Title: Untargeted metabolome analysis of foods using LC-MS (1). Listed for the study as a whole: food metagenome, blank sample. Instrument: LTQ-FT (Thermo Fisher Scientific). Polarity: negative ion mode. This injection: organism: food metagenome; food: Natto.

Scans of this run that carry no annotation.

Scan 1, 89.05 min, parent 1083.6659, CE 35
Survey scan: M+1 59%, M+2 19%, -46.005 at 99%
726.699  446 / 825.636  520 / 905.618  380 / 953.638  657 / 954.655  474 /
1041.578  442 / 1065.880  108 / 1066.631  318 / 1067.696  999

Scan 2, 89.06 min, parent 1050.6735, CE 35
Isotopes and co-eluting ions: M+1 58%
708.737  88 / 709.626  159 / 710.623  61 / 1015.677  125 / 1016.641  82 /
1033.681  999 / 1034.616  611

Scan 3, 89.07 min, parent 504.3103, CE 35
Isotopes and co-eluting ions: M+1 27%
279.312  999 / 280.261  145

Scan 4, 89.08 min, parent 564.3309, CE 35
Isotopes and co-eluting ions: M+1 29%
504.355  999 / 505.405  85

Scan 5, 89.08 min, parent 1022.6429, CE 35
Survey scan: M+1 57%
339.324  40 / 452.371  69 / 694.524  139 / 986.656  139 / 1004.600  999

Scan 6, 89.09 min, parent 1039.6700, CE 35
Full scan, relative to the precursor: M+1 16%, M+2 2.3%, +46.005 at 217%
453.397  42 / 695.573  88 / 696.635  111 / 697.585  42 / 1002.638  95 /
1003.658  77 / 1020.650  999 / 1021.613  701

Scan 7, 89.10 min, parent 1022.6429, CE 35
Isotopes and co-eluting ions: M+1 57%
339.332  55 / 452.375  82 / 694.581  146 / 695.651  62 / 986.650  115 /
987.656  84 / 1004.648  999 / 1005.632  642

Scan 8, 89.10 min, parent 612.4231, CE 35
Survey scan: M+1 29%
208.140  72 / 223.037  45 / 241.113  77 / 354.345  541 / 396.243  999 /
414.334  149 / 427.331  52 / 441.332  87 / 576.427  231 / 594.446  474

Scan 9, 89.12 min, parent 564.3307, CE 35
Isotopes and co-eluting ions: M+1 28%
504.370  999 / 505.347  115

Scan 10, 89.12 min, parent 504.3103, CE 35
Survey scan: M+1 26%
279.275  999

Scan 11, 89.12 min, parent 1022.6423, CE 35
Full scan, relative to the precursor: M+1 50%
339.337  41 / 452.436  74 / 694.544  127 / 986.753  113 / 1004.597  999

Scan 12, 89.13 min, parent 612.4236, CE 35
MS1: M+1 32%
180.069  45 / 208.252  51 / 223.126  60 / 241.223  112 / 352.356  50 /
354.278  674 / 396.337  999 / 414.334  232 / 441.348  68 / 576.469  309 /
594.489  545

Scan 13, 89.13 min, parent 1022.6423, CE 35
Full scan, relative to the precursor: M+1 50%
339.383  45 / 452.388  101 / 694.557  145 / 695.559  88 / 986.612  107 /
987.598  91 / 1004.643  999 / 1005.614  697

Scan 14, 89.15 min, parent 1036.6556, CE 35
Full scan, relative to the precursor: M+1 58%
339.293  45 / 452.418  68 / 694.525  213 / 1000.557  137 / 1018.566  999

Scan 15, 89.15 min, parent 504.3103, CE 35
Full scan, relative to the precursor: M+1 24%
279.278  999

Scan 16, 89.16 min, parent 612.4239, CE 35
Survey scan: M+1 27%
208.102  51 / 223.153  54 / 241.200  83 / 283.240  47 / 352.392  53 /
354.253  588 / 370.421  41 / 396.240  999 / 414.332  157 / 441.329  68 /
576.485  233 / 594.415  500

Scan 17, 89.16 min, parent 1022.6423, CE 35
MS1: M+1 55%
339.236  55 / 452.357  120 / 453.375  45 / 694.577  110 / 695.619  69 /
986.633  112 / 987.628  101 / 1004.649  999 / 1005.649  833

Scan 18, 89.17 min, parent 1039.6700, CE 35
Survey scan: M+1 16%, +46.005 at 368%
695.585  91 / 696.563  100 / 1002.572  112 / 1003.639  62 / 1020.613  999 /
1021.650  480

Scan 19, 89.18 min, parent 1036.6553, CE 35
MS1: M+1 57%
452.374  59 / 694.547  168 / 1000.586  135 / 1018.609  999

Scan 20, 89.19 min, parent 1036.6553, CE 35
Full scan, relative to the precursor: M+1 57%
339.317  41 / 452.384  79 / 694.581  193 / 695.550  103 / 794.614  40 /
1000.630  125 / 1001.622  96 / 1018.617  999 / 1019.621  623

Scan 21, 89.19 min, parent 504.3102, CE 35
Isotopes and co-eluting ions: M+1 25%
279.233  999

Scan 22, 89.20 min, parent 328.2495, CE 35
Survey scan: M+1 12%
254.315  103 / 280.281  72 / 284.314  40 / 298.272  999

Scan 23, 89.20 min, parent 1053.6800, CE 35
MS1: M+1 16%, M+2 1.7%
709.550  111 / 710.507  137 / 711.655  85 / 1016.550  144 / 1017.731  85 /
1034.669  999 / 1035.723  924

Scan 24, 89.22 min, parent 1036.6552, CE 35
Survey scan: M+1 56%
452.342  82 / 694.469  186 / 1000.561  132 / 1018.582  999

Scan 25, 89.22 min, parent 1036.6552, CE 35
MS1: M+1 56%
339.304  60 / 452.411  91 / 694.574  214 / 695.600  104 / 1000.678  127 /
1001.698  117 / 1018.632  999 / 1019.631  760

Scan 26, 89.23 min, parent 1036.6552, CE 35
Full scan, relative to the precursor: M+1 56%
452.388  44 / 694.564  65 / 695.596  140 / 1001.629  122 / 1002.643  57 /
1019.667  999 / 1020.671  417

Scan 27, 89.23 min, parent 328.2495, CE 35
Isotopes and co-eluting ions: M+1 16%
280.346  79 / 298.264  999

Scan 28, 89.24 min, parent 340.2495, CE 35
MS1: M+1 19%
266.270  70 / 278.313  57 / 292.307  64 / 310.270  999

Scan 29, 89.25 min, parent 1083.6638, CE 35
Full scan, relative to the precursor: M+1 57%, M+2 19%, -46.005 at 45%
727.590  172 / 850.437  194 / 1033.674  450 / 1064.157  161 / 1064.761  858 /
1065.544  999

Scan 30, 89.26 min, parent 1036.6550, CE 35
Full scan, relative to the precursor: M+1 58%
339.351  57 / 452.392  81 / 694.585  182 / 695.633  95 / 776.543  50 /
1000.627  128 / 1001.633  95 / 1018.632  999 / 1019.716  690
